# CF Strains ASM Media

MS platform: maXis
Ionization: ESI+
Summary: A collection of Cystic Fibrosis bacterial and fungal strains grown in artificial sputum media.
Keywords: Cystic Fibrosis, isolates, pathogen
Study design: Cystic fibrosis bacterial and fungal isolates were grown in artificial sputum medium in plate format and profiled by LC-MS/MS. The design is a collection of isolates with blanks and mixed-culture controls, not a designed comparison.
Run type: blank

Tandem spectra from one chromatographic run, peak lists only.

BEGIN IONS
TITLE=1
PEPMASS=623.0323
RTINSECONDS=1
623.0310 100
540.0076 79
477.9844 40
393.9687 27
558.0178 27
475.9918 23
559.0245 15
331.9520 14
541.0062 14
287.9512 14
END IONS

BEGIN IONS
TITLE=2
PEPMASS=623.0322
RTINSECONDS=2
540.0049 100
623.0297 89
558.0162 69
455.9859 23
494.0051 23
413.9776 21
351.9645 19
477.9861 19
457.9830 17
475.9955 17
END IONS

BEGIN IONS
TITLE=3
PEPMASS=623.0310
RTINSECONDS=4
623.0290 100
540.0047 75
475.9894 52
455.9816 51
558.0166 41
477.9879 39
290.9229 37
541.0075 26
393.7809 22
395.9638 22
END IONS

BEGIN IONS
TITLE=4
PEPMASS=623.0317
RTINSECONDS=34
540.0067 100
623.0296 92
477.9919 69
558.0166 45
331.9543 41
393.9719 38
413.9791 33
274.9317 30
247.9337 27
371.9684 25
END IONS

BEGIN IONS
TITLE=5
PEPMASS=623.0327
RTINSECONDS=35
540.0058 100
623.0327 95
477.9932 31
393.9711 30
558.0132 23
352.9437 22
415.9795 21
540.9948 20
541.0206 18
457.9863 17
END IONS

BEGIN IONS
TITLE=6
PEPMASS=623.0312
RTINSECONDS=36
623.0302 100
540.0076 74
558.0149 37
455.9885 30
477.9828 27
393.9680 23
290.9255 20
415.9811 14
233.9056 13
254.9309 13
END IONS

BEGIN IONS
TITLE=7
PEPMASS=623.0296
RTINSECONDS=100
540.0090 100
623.0324 96
558.0198 49
541.0078 24
415.9775 22
188.0153 21
393.9720 21
413.9750 21
290.9309 20
452.8777 19
END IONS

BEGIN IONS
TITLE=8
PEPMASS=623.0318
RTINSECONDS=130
623.0288 100
540.0079 64
477.9910 43
558.0168 38
415.9731 28
351.9583 25
442.9030 23
476.0003 22
540.1449 22
455.9850 20
END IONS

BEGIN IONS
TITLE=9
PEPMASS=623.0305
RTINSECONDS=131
540.0038 100
623.0355 92
351.9612 58
558.0123 55
541.0137 52
415.9729 49
477.9896 48
393.9658 35
413.9759 29
475.9904 26
END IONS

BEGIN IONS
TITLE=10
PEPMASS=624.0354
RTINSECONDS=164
622.0289 100
540.0058 20
477.9896 8
558.0172 8
622.1005 6
475.9913 5
125.9936 5
354.9377 4
337.8639 3
312.9961 3
END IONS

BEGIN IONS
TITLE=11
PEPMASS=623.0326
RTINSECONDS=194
623.0286 100
540.0119 92
558.0168 52
540.0060 51
475.9917 43
477.9896 30
125.9937 25
395.0012 25
413.9714 22
455.9973 22
END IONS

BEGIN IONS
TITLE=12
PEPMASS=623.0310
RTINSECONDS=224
623.0298 100
540.0053 80
393.9716 58
475.9853 45
558.0121 39
352.9470 29
285.9697 24
186.9590 20
291.9381 19
311.9522 18
END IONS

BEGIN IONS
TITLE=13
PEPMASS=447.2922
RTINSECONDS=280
447.2906 100
185.0585 19
100.9480 15
336.8596 15
316.9364 13
201.0327 13
233.9998 12
304.2066 12
186.9128 11
310.7526 11
END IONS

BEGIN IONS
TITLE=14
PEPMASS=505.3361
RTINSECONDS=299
505.3337 100
427.3217 14
155.0742 13
250.9258 13
416.8223 13
322.8603 13
340.2251 12
230.8817 11
130.9982 10
218.8667 10
END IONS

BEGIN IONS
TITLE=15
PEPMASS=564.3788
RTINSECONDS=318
564.3807 100
302.0785 35
352.9175 33
425.1422 33
226.0711 32
328.9715 32
262.8889 30
184.0730 26
284.9502 26
164.9907 26
END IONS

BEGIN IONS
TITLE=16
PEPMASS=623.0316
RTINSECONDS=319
540.0043 100
623.0322 51
477.9922 28
393.9744 28
558.0204 22
455.9921 18
287.9412 18
269.9342 16
148.0317 14
487.0848 13
END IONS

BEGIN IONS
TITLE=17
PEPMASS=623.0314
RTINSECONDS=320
623.0352 100
540.0112 97
558.0117 75
477.9914 63
541.0128 42
415.9768 36
349.9736 34
393.9726 31
621.1226 30
455.9854 28
END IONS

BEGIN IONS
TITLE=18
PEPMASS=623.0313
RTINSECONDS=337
623.0315 100
540.0059 96
621.4135 70
558.0193 31
393.9734 28
455.9875 27
351.9594 23
417.9836 22
475.9990 21
477.8936 21
END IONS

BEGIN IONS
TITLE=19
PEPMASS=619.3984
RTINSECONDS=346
540.0030 100
477.9865 63
331.9524 60
619.4056 44
456.9882 38
415.9756 38
615.9064 35
353.9660 35
455.9780 35
356.1999 34
END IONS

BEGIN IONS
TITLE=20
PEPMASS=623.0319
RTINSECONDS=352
540.0067 100
623.0313 91
477.9886 39
558.0118 33
621.4195 31
415.9686 30
457.9878 29
274.9310 27
541.0263 27
226.9266 21
END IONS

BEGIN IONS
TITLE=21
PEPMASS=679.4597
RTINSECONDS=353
679.4615 100
80.9482 15
332.7788 13
108.0264 12
494.8187 12
217.0821 11
518.3192 11
164.9294 11
536.4783 11
422.7763 10
END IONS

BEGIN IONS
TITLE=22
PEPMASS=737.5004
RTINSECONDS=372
737.4991 100
644.0060 16
402.8699 15
298.9012 15
440.7468 15
355.2775 14
413.2884 14
623.0308 14
135.1183 13
142.9485 13
END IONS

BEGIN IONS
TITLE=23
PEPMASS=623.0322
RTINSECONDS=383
623.0326 100
475.9919 27
540.0076 25
558.0168 17
455.9832 17
477.9893 16
540.9989 13
415.9738 13
331.9434 12
475.7145 10
END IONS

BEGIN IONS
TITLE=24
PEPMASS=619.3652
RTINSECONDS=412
558.0167 100
540.0081 82
496.0021 63
290.9236 56
479.0106 56
401.2159 50
388.8382 47
475.9927 47
331.9644 42
391.9725 42
END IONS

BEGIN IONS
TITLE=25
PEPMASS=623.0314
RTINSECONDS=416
623.0275 100
540.0052 47
455.9887 34
558.0174 34
291.9374 28
477.9893 28
228.9043 22
393.9735 22
351.9695 18
540.9988 18
END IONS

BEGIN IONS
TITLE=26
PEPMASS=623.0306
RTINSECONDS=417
623.0303 100
540.0056 83
558.0269 50
393.9738 40
455.9947 30
477.9933 29
413.9736 29
371.7632 26
355.6936 23
608.7643 23
END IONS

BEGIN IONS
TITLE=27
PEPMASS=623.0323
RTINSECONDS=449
623.0305 100
540.0014 62
393.9719 43
477.9871 31
186.9604 31
264.2656 30
558.0179 28
476.9912 28
268.9863 25
182.9689 24
END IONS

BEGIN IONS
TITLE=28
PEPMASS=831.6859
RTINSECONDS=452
184.0738 100
86.0986 13
203.0249 12
243.1711 11
278.9986 11
223.9689 10
186.0769 9
207.1011 8
601.5176 8
171.2147 8
END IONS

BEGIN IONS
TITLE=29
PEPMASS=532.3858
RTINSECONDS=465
532.3840 100
127.1320 41
337.1300 36
293.2442 31
135.1023 30
162.9519 30
205.1433 29
166.0649 27
374.1436 26
325.3257 26
END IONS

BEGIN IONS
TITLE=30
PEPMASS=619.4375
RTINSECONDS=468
540.0075 100
619.4391 75
415.9773 68
478.0001 52
331.9515 49
558.0029 49
541.0120 42
254.9249 41
311.0476 40
393.9644 39
END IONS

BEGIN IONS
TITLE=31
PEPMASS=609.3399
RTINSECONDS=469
609.3395 100
378.8183 19
205.0437 17
283.2682 14
105.1085 13
510.0168 13
534.1928 12
149.0123 12
237.1120 12
146.9814 11
END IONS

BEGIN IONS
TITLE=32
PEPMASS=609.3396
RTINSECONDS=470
609.3391 100
437.1909 8
178.1267 7
379.1011 7
294.1813 7
264.1767 7
154.1276 7
288.9474 7
157.1032 6
284.9639 6
END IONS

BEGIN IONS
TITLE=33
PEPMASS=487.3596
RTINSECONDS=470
487.3600 100
160.8502 14
126.9820 14
356.2605 13
200.0423 11
309.1365 11
391.7921 11
298.9430 11
247.7244 11
249.1280 11
END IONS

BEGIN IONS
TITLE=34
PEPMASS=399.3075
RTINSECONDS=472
399.3080 100
184.0757 13
384.2503 13
164.9321 13
175.0097 13
209.9113 13
264.2896 11
256.0051 11
262.0774 10
149.9899 9
END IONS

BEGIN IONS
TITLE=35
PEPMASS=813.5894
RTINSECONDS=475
184.0739 100
54.0385 11
174.9124 10
122.1082 10
191.1024 10
676.6362 10
184.1216 10
505.1262 10
811.3057 9
124.9985 9
END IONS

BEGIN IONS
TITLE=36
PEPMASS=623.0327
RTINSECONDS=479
540.0064 100
623.0380 88
264.2663 74
393.9756 63
309.9510 39
455.9889 39
477.9911 39
415.9750 38
139.0188 29
454.0586 29
END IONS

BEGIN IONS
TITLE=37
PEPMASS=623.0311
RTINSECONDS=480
540.0082 100
623.0308 65
457.9765 39
558.0204 38
264.2713 36
311.9575 36
413.9874 30
455.9946 29
331.9491 28
248.9848 28
END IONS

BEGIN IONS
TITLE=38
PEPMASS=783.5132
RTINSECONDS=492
184.0754 100
666.4971 20
543.4937 19
467.2677 14
727.5545 13
343.2825 13
264.3317 13
413.2140 12
86.1072 12
640.6446 12
END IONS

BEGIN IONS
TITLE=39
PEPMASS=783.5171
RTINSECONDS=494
184.0746 100
725.5495 18
726.5803 14
146.9862 11
186.0687 11
203.1297 11
455.3643 11
86.0979 11
579.5251 10
341.2707 10
END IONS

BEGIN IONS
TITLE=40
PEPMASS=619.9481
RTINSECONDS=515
264.2767 100
336.9547 60
422.8661 59
540.0410 58
117.0873 57
386.9981 56
313.2704 54
617.4862 54
617.3981 52
265.3018 50
END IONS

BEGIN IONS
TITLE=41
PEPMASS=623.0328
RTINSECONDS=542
623.0349 100
264.2687 76
604.5969 34
605.6058 31
282.2787 28
265.2719 18
242.8490 18
309.9514 18
621.4183 18
284.2831 17
END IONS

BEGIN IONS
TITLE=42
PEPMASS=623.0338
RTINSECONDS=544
540.0075 100
264.2713 73
282.2823 45
269.9395 41
558.0061 39
623.0314 27
417.2446 25
291.9421 25
227.1007 22
437.9560 22
END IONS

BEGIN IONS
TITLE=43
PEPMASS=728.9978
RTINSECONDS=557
184.0741 100
591.5339 23
589.5155 14
175.1372 14
685.4344 12
186.1229 10
725.4994 10
115.0822 10
726.5484 9
233.1709 9
END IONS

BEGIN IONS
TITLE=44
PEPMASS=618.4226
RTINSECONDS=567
264.2733 100
615.5859 82
195.1466 76
358.1461 72
100.0812 70
184.8965 66
616.6075 66
268.2728 64
190.9046 63
305.9812 63
END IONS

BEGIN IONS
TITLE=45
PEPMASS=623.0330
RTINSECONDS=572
623.0333 100
264.2693 98
477.9836 80
540.0057 73
558.0165 68
282.2814 48
351.9605 47
184.2080 46
495.9979 43
250.2493 40
END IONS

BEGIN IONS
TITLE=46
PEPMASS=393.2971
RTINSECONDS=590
149.0240 100
140.9853 13
150.0301 12
223.0923 10
152.0320 10
63.9972 10
109.0267 10
66.9420 9
184.9128 9
144.9449 9
END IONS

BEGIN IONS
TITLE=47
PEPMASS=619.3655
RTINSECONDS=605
619.3622 100
540.0035 67
264.2701 54
558.0104 45
477.9936 41
589.8789 40
616.5761 32
594.3968 31
415.2814 29
245.9378 27
END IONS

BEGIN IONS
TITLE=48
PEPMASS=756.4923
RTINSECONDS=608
184.0732 100
756.4901 13
87.0443 13
175.1323 10
754.5297 8
754.5670 7
617.5461 6
200.1243 6
174.0982 5
117.0901 5
END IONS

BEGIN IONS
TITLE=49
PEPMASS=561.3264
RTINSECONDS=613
282.2796 100
310.3128 91
561.3223 80
559.3829 74
559.5162 56
299.3074 27
327.3361 26
281.2970 21
208.2414 20
515.3133 19
END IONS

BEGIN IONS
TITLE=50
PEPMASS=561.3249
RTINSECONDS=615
282.2804 100
310.3115 80
561.3253 40
327.3429 31
559.3784 31
559.5162 31
309.3280 23
515.3234 21
299.3059 17
281.2985 16
END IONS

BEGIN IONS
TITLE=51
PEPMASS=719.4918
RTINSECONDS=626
577.5195 100
578.5232 38
99.0776 31
575.5020 26
184.0741 25
579.5297 17
576.5055 16
313.2736 16
719.4996 15
206.1366 12
END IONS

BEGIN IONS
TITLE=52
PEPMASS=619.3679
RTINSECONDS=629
540.0052 100
559.5222 96
264.2658 79
619.3666 75
616.5818 50
573.3544 48
110.1025 48
264.9881 48
252.2627 45
353.9566 44
END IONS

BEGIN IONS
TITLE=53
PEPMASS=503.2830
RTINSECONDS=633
503.2794 100
457.2704 18
400.2425 14
501.5271 14
490.9352 12
87.0412 11
113.0186 10
416.2376 10
501.3844 10
261.2155 10
END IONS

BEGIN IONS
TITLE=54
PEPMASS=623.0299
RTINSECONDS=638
623.0266 100
540.0148 85
620.3646 81
264.2733 62
619.3722 54
621.4476 52
558.0189 50
311.3096 45
415.9830 45
620.6332 43
END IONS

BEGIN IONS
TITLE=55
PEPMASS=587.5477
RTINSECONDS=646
587.5485 100
283.2646 9
460.3278 8
138.9063 8
459.3303 7
557.5334 7
585.4017 7
216.9240 7
382.7979 7
231.0959 6
END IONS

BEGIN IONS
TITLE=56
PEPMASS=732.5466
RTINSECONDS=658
184.0738 100
591.5349 15
592.5345 13
179.1362 13
133.0836 13
111.1290 12
135.1258 11
589.5167 11
195.1440 11
166.0906 10
END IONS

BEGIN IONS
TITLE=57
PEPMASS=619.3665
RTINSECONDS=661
619.3671 100
477.9938 30
264.2715 24
540.0087 22
573.3719 20
617.5545 19
475.9982 17
206.1526 15
490.2929 14
218.9168 14
END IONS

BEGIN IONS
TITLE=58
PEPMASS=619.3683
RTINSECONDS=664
619.3696 100
264.2672 46
616.5626 24
573.3555 24
617.3945 22
268.9865 21
269.0289 21
461.3311 19
177.0617 18
586.4176 18
END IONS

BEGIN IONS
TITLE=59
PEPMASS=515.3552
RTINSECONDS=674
515.3542 100
513.4996 22
363.7829 17
318.7916 16
275.2763 15
302.0791 13
489.8182 12
256.2569 12
349.9929 12
356.1674 12
END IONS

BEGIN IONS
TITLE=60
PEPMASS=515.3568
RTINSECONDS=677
515.3540 100
283.2605 18
256.3005 14
469.3057 14
469.3574 14
232.8153 13
359.1884 12
133.0788 11
297.2159 11
206.8920 11
END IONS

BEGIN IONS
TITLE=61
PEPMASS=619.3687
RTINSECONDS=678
619.3666 100
573.3517 33
539.9993 31
369.9796 23
560.5193 22
346.7939 22
617.5070 22
158.9848 21
262.2599 21
617.4323 21
END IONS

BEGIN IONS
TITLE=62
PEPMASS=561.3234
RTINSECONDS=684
561.3273 100
559.5178 87
559.3820 60
310.3069 28
515.3248 21
282.2775 15
559.4439 15
90.9757 13
158.9599 13
544.5388 13
END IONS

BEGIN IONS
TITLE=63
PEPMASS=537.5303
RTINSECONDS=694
282.2781 100
284.2934 26
264.2690 17
283.2820 15
518.9655 14
280.8704 13
312.2855 13
535.9203 13
96.9225 12
196.8716 12
END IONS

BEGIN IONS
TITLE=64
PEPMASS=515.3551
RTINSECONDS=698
515.3578 100
283.2651 26
318.7869 16
184.8852 14
302.2205 14
513.3582 13
101.0582 13
277.1923 13
256.2657 11
254.9889 11
END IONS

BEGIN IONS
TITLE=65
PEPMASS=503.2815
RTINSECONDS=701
503.2838 100
457.2772 38
399.2335 23
458.2827 19
221.1134 15
133.9910 13
341.2085 13
384.8625 13
501.5365 13
302.8566 12
END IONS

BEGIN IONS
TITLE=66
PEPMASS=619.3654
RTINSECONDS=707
619.3657 100
540.0017 41
477.0677 20
264.2702 20
335.9445 20
574.3774 20
90.9793 19
313.7560 18
186.1147 17
604.1917 17
END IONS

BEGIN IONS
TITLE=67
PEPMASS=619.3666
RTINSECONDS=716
619.3628 100
455.9834 26
165.0136 23
184.8882 23
413.9815 19
617.5834 19
477.9857 19
616.5820 18
148.9350 18
264.2699 17
END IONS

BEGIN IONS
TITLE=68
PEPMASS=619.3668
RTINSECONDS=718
619.3664 100
350.9754 21
371.9782 18
557.9987 18
617.4177 18
573.3697 17
354.3643 16
175.1307 16
471.4277 16
616.4351 15
END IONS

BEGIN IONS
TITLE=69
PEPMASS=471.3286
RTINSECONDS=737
471.3282 100
314.1472 17
358.4132 13
369.2189 12
303.2612 11
469.3839 10
468.0712 10
263.0822 8
288.8018 7
426.2946 7
END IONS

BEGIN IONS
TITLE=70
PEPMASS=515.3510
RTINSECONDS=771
515.3511 100
256.2615 21
90.9811 21
469.3099 21
336.7995 19
423.1068 15
226.9443 13
242.2787 13
397.7826 13
184.8881 12
END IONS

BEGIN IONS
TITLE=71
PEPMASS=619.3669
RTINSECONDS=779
619.3633 100
616.5800 29
264.2689 24
247.2054 17
209.1231 16
354.3759 16
301.0296 15
316.9868 14
415.9667 14
574.3693 14
END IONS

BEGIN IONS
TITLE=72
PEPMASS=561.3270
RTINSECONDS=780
559.3867 100
561.3227 93
559.5145 35
310.3086 25
282.2758 22
330.8458 21
290.8259 15
411.2690 14
472.8018 14
515.3115 14
END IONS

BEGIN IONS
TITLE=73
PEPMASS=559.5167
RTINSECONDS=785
559.5170 100
226.9517 71
157.1180 49
557.5710 42
223.8915 40
557.4880 40
235.9074 39
90.9774 38
218.9224 38
158.9633 35
END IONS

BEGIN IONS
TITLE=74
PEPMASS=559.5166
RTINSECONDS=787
559.5176 100
276.9496 18
515.3091 17
395.0552 16
244.8409 16
165.8417 15
265.1653 15
470.3133 15
233.1882 14
235.1960 14
END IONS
